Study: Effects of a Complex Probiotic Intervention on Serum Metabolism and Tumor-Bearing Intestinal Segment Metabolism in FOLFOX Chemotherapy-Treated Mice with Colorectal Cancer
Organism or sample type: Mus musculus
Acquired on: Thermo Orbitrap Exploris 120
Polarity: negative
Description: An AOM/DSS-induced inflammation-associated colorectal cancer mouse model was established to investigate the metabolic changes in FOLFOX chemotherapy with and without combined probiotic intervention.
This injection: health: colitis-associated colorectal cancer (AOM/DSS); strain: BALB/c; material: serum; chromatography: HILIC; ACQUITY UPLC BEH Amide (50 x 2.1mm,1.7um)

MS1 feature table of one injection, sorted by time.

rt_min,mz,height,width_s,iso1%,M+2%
0.65,796.581,4.9e5,4,-,-
0.65,471.346,4.6e5,3,-,-
0.65,252.159,4.5e5,4,-,-
0.65,964.624,4.3e5,5,-,-
0.65,162.055,4.2e5,4,-,-
0.65,127.947,4.1e5,13,-,-
0.65,288.126,3.8e5,5,-,-
0.65,147.946,3.1e5,27,-,-
0.65,881.514,2.8e5,9,-,-
0.66,147.044,1.6e6,3,-,-
0.66,329.232,1.3e6,4,-,-
0.66,283.190,1.2e6,5,-,-
0.66,512.267,1.1e6,7,-,-
0.66,147.011,9.9e5,9,-,-
0.66,226.144,9.6e5,5,-,-
0.66,349.149,7.9e5,4,-,-
0.66,119.016,7.6e5,7,-,-
0.66,491.372,7.2e5,5,-,-
0.66,496.271,6.6e5,7,43,-
0.66,690.504,6.1e5,3,-,-
0.66,287.006,6.1e5,4,-,-
0.66,551.465,6.0e5,10,-,-
0.66,517.387,5.8e5,7,-,-
0.66,153.019,5.6e5,4,-,-
0.66,327.216,5.4e5,6,-,-
0.66,493.388,5.2e5,7,-,-
0.66,557.286,5.2e5,4,-,-
0.66,175.024,4.8e5,11,-,-
0.66,86.024,4.8e5,4,-,-
0.66,269.174,4.7e5,3,-,-
0.66,855.500,4.7e5,7,-,-
0.66,433.330,4.5e5,3,-,-
0.66,249.148,4.5e5,7,-,-
0.66,299.221,4.4e5,4,-,-
0.66,688.488,4.3e5,3,-,-
0.66,234.063,4.2e5,5,-,-
0.66,325.183,3.8e5,31,-,-
0.66,157.123,3.4e5,5,-,-
0.66,520.245,3.1e5,15,-,-
0.66,419.314,3.0e5,7,-,-
0.66,116.071,3.0e5,8,-,-
0.66,199.169,2.9e5,7,-,-
0.66,297.242,2.8e5,9,-,-
0.67,555.270,1.4e6,7,39,-
0.67,101.060,1.4e6,4,-,-
0.67,157.086,1.2e6,5,-,-
0.67,245.117,1.2e6,5,-,-
0.67,351.216,1.1e6,7,-,-
0.67,119.034,9.1e5,9,-,-
0.67,761.577,8.4e5,6,50,-
0.67,507.222,6.6e5,4,-,-
0.67,706.513,5.5e5,3,-,-
0.67,465.302,4.7e5,7,-,-
0.67,377.232,4.1e5,4,-,-
0.67,461.326,3.8e5,6,-,-
0.67,125.060,3.6e5,3,-,-
0.67,523.434,3.5e5,8,-,-
0.67,79.957,3.2e5,5,-,-
0.67,250.144,2.8e5,8,-,-
0.67,98.024,2.7e5,13,-,-
0.68,237.060,1.7e6,7,-,-
0.68,509.237,1.6e6,5,20,-
0.68,531.271,1.4e6,7,-,-
0.68,461.309,1.3e6,6,-,-
0.68,299.076,1.3e6,4,-,-
0.68,984.623,1.2e6,3,50,42
0.68,270.170,1.1e6,5,-,-
0.68,914.549,1.0e6,5,70,-
0.68,511.253,1.0e6,5,-,-
0.68,962.629,8.7e5,5,61,-
0.68,212.001,8.6e5,3,-,-
0.68,994.618,7.6e5,5,-,-
0.68,926.609,7.2e5,5,63,-
0.68,665.388,7.0e5,3,-,-
0.68,513.269,6.6e5,6,-,-
0.68,487.341,6.1e5,3,-,-
0.68,223.045,5.5e5,3,-,-
0.68,159.029,4.6e5,5,-,-
0.68,423.164,4.5e5,4,-,-
0.68,910.597,4.3e5,3,-,-
0.68,447.204,4.0e5,8,-,-
0.68,427.195,3.7e5,6,-,-
0.68,145.013,3.5e5,5,-,-
0.68,337.149,3.2e5,3,-,-
0.68,205.034,2.7e5,5,-,-
0.68,831.500,2.7e5,13,-,-
0.69,369.299,1.7e6,3,-,-
0.69,116.928,1.4e6,33,-,-
0.69,263.043,1.1e6,4,-,-
0.69,281.050,9.8e5,7,-,-
0.69,228.027,7.1e5,7,-,-
0.69,871.686,6.8e5,11,63,-
0.69,283.066,5.7e5,33,-,-
0.69,942.579,5.4e5,9,-,-
0.69,296.061,5.0e5,5,-,-
0.69,229.143,4.9e5,7,-,-
0.69,857.513,4.1e5,11,-,-
0.69,1012.656,3.9e5,3,-,-
0.69,511.303,3.6e5,11,-,-
0.69,265.040,3.4e5,3,-,-
